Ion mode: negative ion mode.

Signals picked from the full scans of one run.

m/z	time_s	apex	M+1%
137.005	766	7.1e0	-
102.938	767	1.5e1	-
309.175	767	8.6e0	-
143.902	767	6.1e0	-
174.864	768	1.5e1	-
137.011	768	1.1e1	-
159.891	770	2.0e1	-
117.928	772	1.8e1	-
176.853	772	1.6e1	-
501.134	773	4.1e0	-
260.816	774	5.1e0	-
174.860	775	1.3e1	-
202.892	775	7.7e0	-
114.933	775	7.1e0	-
180.839	777	8.6e0	-
125.925	779	9.1e0	-
158.890	782	1.6e1	-
342.850	782	7.1e0	-
114.936	783	8.1e0	-
433.234	784	2.1e1	-
159.893	784	1.9e1	-
117.931	784	1.3e1	-
146.896	784	1.2e1	-
134.893	785	1.5e1	-
101.932	785	6.1e0	-
240.867	786	6.1e0	-
169.875	787	1.1e1	-
140.899	788	9.7e0	-
137.010	788	9.1e0	-
101.965	788	7.1e0	-
571.290	791	1.1e1	-
148.903	791	9.1e0	-
198.896	792	8.1e0	-
172.958	792	4.1e0	-
199.849	794	1.1e1	-
161.894	795	2.1e1	-
143.897	796	1.1e1	-
265.147	796	9.1e0	-
158.894	797	1.4e1	-
176.844	797	9.2e0	-
118.927	799	1.5e1	-
144.891	799	1.4e1	-
342.857	799	9.1e0	-
242.862	799	3.0e0	-
518.964	800	1.5e1	-
142.883	800	1.1e1	-
101.934	800	1.0e1	-
171.874	800	4.1e0	-
144.920	801	9.9e0	-
824.511	801	6.1e0	-
381.226	801	4.1e0	-
156.892	802	1.6e1	-
161.888	802	1.6e1	-
123.906	802	5.1e0	-
340.848	803	5.1e0	-
166.892	804	6.1e0	-
127.932	804	4.1e0	-
174.863	805	1.6e1	-
199.853	805	5.1e0	-
129.929	805	5.1e0	-
113.923	806	7.0e0	-
102.968	806	5.0e0	-
144.885	808	1.6e1	-
140.898	808	5.1e0	-
311.176	809	1.5e1	-
144.924	809	1.1e1	-
178.841	809	1.0e1	-
143.893	809	7.1e0	-
261.815	809	6.1e0	-
161.893	810	1.9e1	-
142.887	811	1.5e1	-
310.180	811	1.0e1	-
172.955	811	6.1e0	-
154.946	812	8.1e0	-
330.834	812	4.1e0	-
178.844	813	1.5e1	-
136.893	813	8.4e0	-
176.853	814	1.2e1	-
180.846	815	8.1e0	-
101.968	816	7.8e0	-
381.236	817	1.4e1	-
118.924	817	1.0e1	-
102.935	817	8.1e0	-
164.894	818	1.7e1	-
186.930	818	5.1e0	-
154.954	818	4.3e0	-
146.900	820	1.4e1	-
198.898	820	9.1e0	-
353.198	820	6.1e0	-
258.824	820	5.6e0	-
825.557	823	5.1e0	-
187.882	823	5.1e0	-
135.902	823	5.1e0	-
167.874	824	6.8e0	-
112.986	825	1.6e1	-
169.882	826	8.1e0	-
104.930	826	5.1e0	-
490.812	826	4.1e0	-
123.905	827	6.1e0	-
297.236	827	4.1e0	-
123.909	828	9.7e0	-
113.925	828	6.1e0	-
518.950	829	3.0e0	-
146.894	830	1.4e1	-
118.926	833	1.4e1	-
101.934	833	7.1e0	-
117.927	834	1.7e1	-
713.179	834	1.1e1	-
148.903	834	6.1e0	-
174.865	835	2.0e1	-
593.154	835	6.1e0	-
146.900	837	1.4e1	-
117.925	838	1.7e1	-
174.859	838	1.3e1	-
140.894	838	9.1e0	-
145.897	839	4.9e0	-
199.853	840	9.1e0	-
143.900	840	8.9e0	-
223.026	841	2.1e1	-
164.893	841	1.8e1	-
184.898	841	4.1e0	-
1198.229	841	3.0e0	-
154.945	842	5.1e0	-
158.892	843	1.7e1	-
123.900	843	5.9e0	-
156.893	844	1.8e1	-
311.169	844	7.1e0	-
125.928	844	6.7e0	-
118.926	845	1.4e1	-
178.841	846	1.1e1	-
143.895	846	6.5e0	-
174.865	847	1.5e1	-
136.893	847	1.1e1	-
114.939	848	8.1e0	-
169.876	848	8.1e0	-
492.758	848	3.0e0	-
112.984	849	1.9e1	-
101.931	851	9.1e0	-
262.809	851	7.1e0	-
101.968	851	5.1e0	-
102.932	852	1.1e1	-
713.177	853	1.1e1	-
925.218	853	1.1e1	-
114.936	853	1.1e1	-
182.987	853	5.1e0	-
156.892	854	2.1e1	-
174.861	854	1.6e1	-
304.779	854	5.1e0	-
102.965	854	4.7e0	-
199.850	855	1.1e1	-
143.901	855	9.3e0	-
140.900	856	1.0e1	-
824.547	856	9.1e0	-
270.870	856	7.1e0	-
199.845	857	8.8e0	-
113.929	858	9.1e0	-
242.863	858	8.1e0	-
201.891	858	7.1e0	-
169.874	860	1.5e1	-
485.281	861	2.3e1	-
637.141	861	5.1e0	-
123.905	862	6.7e0	-
926.215	862	5.1e0	-
127.929	862	5.1e0	-
713.185	863	1.1e1	-
925.226	863	1.0e1	-
102.937	863	8.1e0	-
299.258	863	7.1e0	-
246.851	863	4.3e0	-
311.160	865	6.1e0	-
160.889	866	2.1e1	-
174.864	866	1.0e1	-
123.900	867	1.0e1	-
198.892	867	9.1e0	-
240.864	867	8.7e0	-
134.894	868	1.5e1	-
101.933	868	1.3e1	-
979.526	869	3.0e0	-
293.176	870	8.5e0	-
113.926	871	8.1e0	-
168.980	871	6.1e0	-
146.889	872	1.1e1	-
260.816	872	9.1e0	-
164.896	873	1.7e1	-
297.241	873	9.1e0	-
501.124	874	5.1e0	-
383.793	874	4.4e0	-
447.246	875	2.3e1	-
485.281	877	2.1e1	-
154.947	877	9.1e0	-
125.899	877	7.1e0	-
198.896	878	1.6e1	-
136.893	879	1.2e1	-
125.929	879	1.0e1	-
486.267	880	4.1e0	-
443.294	881	1.0e1	-
825.564	881	9.1e0	-
112.985	884	1.8e1	-
164.893	886	1.8e1	-
244.860	886	1.2e1	-
134.867	886	4.1e0	-
824.536	887	1.3e1	-
174.860	888	1.3e1	-
293.178	888	1.3e1	-
243.859	888	7.4e0	-
741.465	888	7.1e0	-
180.939	889	1.3e1	-
259.817	889	7.1e0	-
158.941	889	6.1e0	-
298.812	890	6.1e0	-
182.989	891	1.0e1	-
136.894	891	1.0e1	-
246.861	891	9.1e0	-
125.899	891	6.1e0	-
113.926	892	1.4e1	-
143.897	892	1.1e1	-
199.854	892	1.1e1	-
593.146	892	1.0e1	-
176.848	893	2.1e1	-
485.276	894	2.2e1	-
178.843	895	2.0e1	-
200.851	896	1.5e1	-
200.894	897	1.9e1	-
926.234	897	1.5e1	-
125.933	897	1.5e1	-
448.247	897	9.1e0	-
691.519	897	7.1e0	-
198.896	899	1.5e1	-
477.169	899	1.0e1	-
258.821	899	9.1e0	-
234.873	899	7.1e0	-
148.902	900	1.0e1	-
176.844	901	1.0e1	-
474.154	902	7.1e0	-
486.286	902	7.1e0	-
182.986	903	8.1e0	-
695.569	903	6.1e0	-
140.902	904	1.7e1	-
714.170	904	1.6e1	-
325.187	904	1.4e1	-
243.818	904	1.3e1	-
172.958	904	6.1e0	-
261.816	905	1.1e1	-
304.782	906	6.1e0	-
259.824	907	1.6e1	-
293.179	907	1.4e1	-
114.937	907	1.3e1	-
362.750	907	5.1e0	-
187.891	908	1.1e1	-
354.203	908	9.1e0	-
132.871	908	9.1e0	-
145.900	909	1.4e1	-
123.901	912	1.5e1	-
102.933	912	1.0e1	-
691.525	912	9.1e0	-
1139.267	912	8.1e0	-
461.113	913	1.0e1	-
199.848	914	1.9e1	-
200.852	914	1.4e1	-
237.870	914	1.1e1	-
824.560	914	9.1e0	-
101.934	915	1.6e1	-
242.868	915	1.6e1	-
182.993	915	9.1e0	-
259.818	916	1.2e1	-
1001.276	916	1.0e1	-
201.861	916	6.1e0	-
134.893	917	2.3e1	-
637.145	917	1.5e1	-
789.210	917	8.1e0	-
425.258	919	6.1e0	-
118.927	920	1.8e1	-
174.864	920	8.3e0	-
148.899	921	1.3e1	-
154.949	921	8.1e0	-
216.849	922	1.4e1	-
198.895	922	7.1e0	-
167.878	923	1.7e1	-
237.866	923	1.1e1	-
101.929	924	2.0e1	-
190.886	924	1.9e1	-
1002.280	924	7.1e0	-
132.869	924	6.1e0	-
789.210	925	8.1e0	-
264.811	925	7.1e0	-
143.899	927	1.9e1	-
305.782	927	1.1e1	-
118.930	928	1.7e1	-
223.801	928	9.1e0	-
486.286	929	1.0e1	-
1001.272	929	1.0e1	-
827.555	930	1.7e1	-
212.839	930	6.1e0	-
260.816	931	2.1e1	-
140.900	934	1.6e1	-
145.898	934	1.6e1	-
238.871	934	1.6e1	-
123.904	934	1.5e1	-
167.874	934	1.3e1	-
240.869	935	2.1e1	-
219.983	935	8.1e0	-
261.812	936	7.1e0	-
485.281	937	2.1e1	43
714.171	938	1.9e1	-
187.887	938	1.1e1	-
148.901	939	1.0e1	-
182.985	939	1.0e1	-
258.814	940	1.5e1	-
322.794	940	7.1e0	-
114.937	941	1.8e1	-
154.945	941	9.1e0	-
425.099	942	8.1e0	-
167.878	943	1.5e1	-
214.826	943	1.0e1	-
741.169	943	9.1e0	-
134.862	943	5.8e0	-
123.902	944	2.1e1	-
238.866	944	1.2e1	-
274.784	945	8.1e0	-
180.840	946	2.1e1	-
176.850	946	1.8e1	-
927.259	947	1.2e1	-
245.813	947	1.1e1	-
167.876	949	2.0e1	-
221.800	949	9.1e0	-
258.804	949	7.8e0	-
132.870	949	6.1e0	-
125.900	951	1.5e1	-
190.889	951	1.1e1	-
927.231	951	1.0e1	-
237.868	952	7.7e0	-
190.884	953	1.2e1	-
234.866	953	6.1e0	-
637.149	954	1.4e1	-
136.890	954	1.1e1	-
158.891	955	2.0e1	-
234.818	955	1.8e1	-
114.934	955	1.5e1	-
169.877	956	2.0e1	-
262.816	957	1.1e1	-
176.848	958	1.9e1	-
238.864	958	1.4e1	-
144.925	959	1.0e1	-
187.890	959	8.1e0	-
182.988	960	1.8e1	-
245.818	960	1.1e1	-
326.186	960	6.1e0	-
174.858	960	4.1e0	-
800.538	961	1.1e1	-
1002.251	961	7.9e0	-
192.889	961	6.1e0	-
223.800	961	6.1e0	-
142.887	962	1.7e1	-
186.927	962	4.2e0	-
826.539	963	1.8e1	-
293.178	963	1.4e1	-
134.866	963	8.7e0	-
176.888	963	7.1e0	-
212.828	963	4.3e0	-
118.926	964	1.3e1	-
383.712	964	1.2e1	-
180.841	965	2.2e1	-
637.142	965	2.0e1	-
457.318	965	6.1e0	-
225.797	965	6.1e0	-
202.855	966	5.3e0	-
239.817	966	5.1e0	-
146.897	967	1.4e1	-
433.321	967	1.3e1	-
309.175	967	7.1e0	-
158.895	968	1.9e1	-
182.986	968	1.2e1	-
283.783	968	9.5e0	-
161.891	969	2.3e1	-
198.833	969	6.3e0	-
789.221	970	9.1e0	-
154.950	970	6.1e0	-
183.854	970	6.1e0	-
136.889	971	8.2e0	-
236.816	972	1.1e1	-
125.930	973	1.0e1	-
779.026	973	3.0e0	-
144.889	974	2.1e1	-
789.203	974	9.1e0	-
132.921	974	9.0e0	-
293.181	975	1.4e1	-
276.784	975	4.1e0	-
161.896	976	1.6e1	-
384.709	976	1.4e1	-
345.739	977	9.4e0	-
613.396	977	9.1e0	-
134.863	977	7.3e0	-
378.703	977	7.1e0	-
218.825	978	1.4e1	-
161.891	979	1.5e1	-
265.158	979	7.8e0	-
280.786	979	7.1e0	-
225.794	979	3.0e0	-
261.816	980	8.0e0	-
638.149	980	7.1e0	-
